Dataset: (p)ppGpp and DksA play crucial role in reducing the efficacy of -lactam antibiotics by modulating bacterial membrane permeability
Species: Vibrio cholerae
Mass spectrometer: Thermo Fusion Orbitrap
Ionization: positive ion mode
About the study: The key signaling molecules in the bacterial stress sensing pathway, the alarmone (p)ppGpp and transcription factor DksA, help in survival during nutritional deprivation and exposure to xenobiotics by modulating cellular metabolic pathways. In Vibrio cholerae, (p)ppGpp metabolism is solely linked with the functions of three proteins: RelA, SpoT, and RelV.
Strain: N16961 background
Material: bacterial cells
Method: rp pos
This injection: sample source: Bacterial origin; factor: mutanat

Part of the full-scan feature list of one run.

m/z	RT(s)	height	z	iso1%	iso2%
141.0659	786	5.2e3	-	-	-
464.1307	786	4.6e3	-	-	-
220.1778	786	4.1e3	-	-	-
118.0945	786	3.7e3	-	-	-
162.9914	788	3.4e4	-	-	-
207.2108	788	5.0e3	-	-	-
229.1436	788	4.8e3	-	-	-
158.0029	790	4.7e3	-	-	-
235.1904	790	4.4e3	-	-	-
181.0850	790	4.1e3	-	-	-
167.0682	790	4.0e3	-	-	-
215.2006	790	3.8e3	-	-	-
104.0707	791	4.5e3	-	-	-
173.0804	791	4.4e3	-	-	-
297.2788	791	4.3e3	-	-	-
314.2771	791	3.9e3	-	-	-
278.2327	791	3.1e3	-	-	-
165.0910	793	2.3e4	-	-	-
203.1278	793	4.9e3	-	-	-
203.1431	795	6.2e3	-	-	-
115.0388	795	5.7e3	-	-	-
203.0591	795	5.2e3	-	-	-
298.0861	795	3.5e3	-	-	-
139.0503	795	3.1e3	-	-	-
146.9741	797	5.6e3	-	-	-
160.0969	797	3.9e3	-	-	-
289.2374	797	3.8e3	-	-	-
189.1122	797	3.6e3	-	-	-
239.0762	799	4.1e3	-	-	-
201.1849	799	3.4e3	-	-	-
221.0844	800	4.6e3	-	-	-
449.1218	800	4.6e3	-	-	-
185.0809	800	3.4e3	-	-	-
142.1672	802	4.3e3	-	-	-
267.2320	802	4.3e3	-	-	-
86.1047	802	3.8e3	-	-	-
272.2302	802	3.0e3	-	-	-
115.0388	804	6.8e3	-	-	-
187.1693	804	3.4e3	-	-	-
239.2370	806	5.1e3	-	-	-
138.0550	806	3.1e3	-	-	-
617.1969	806	2.7e3	-	-	-
159.1128	808	4.1e3	-	-	-
680.1102	808	3.7e3	-	-	-
521.1362	808	3.3e3	-	-	-
154.9557	809	4.5e3	-	-	-
148.9758	811	2.8e4	-	-	-
267.1956	811	5.4e3	-	-	-
128.1071	811	4.2e3	-	-	-
537.0990	811	4.2e3	-	-	-
165.0910	813	2.8e4	1	13	-
465.1281	813	3.4e3	-	-	-
199.0961	815	3.2e3	-	-	-
428.3817	816	5.9e3	-	-	-
117.1023	818	3.9e3	-	-	-
122.0894	822	4.0e3	-	-	-
279.2725	822	3.9e3	-	-	-
521.1361	827	3.0e3	-	-	-
165.0910	831	3.0e4	-	-	-
225.0430	831	3.2e3	-	-	-
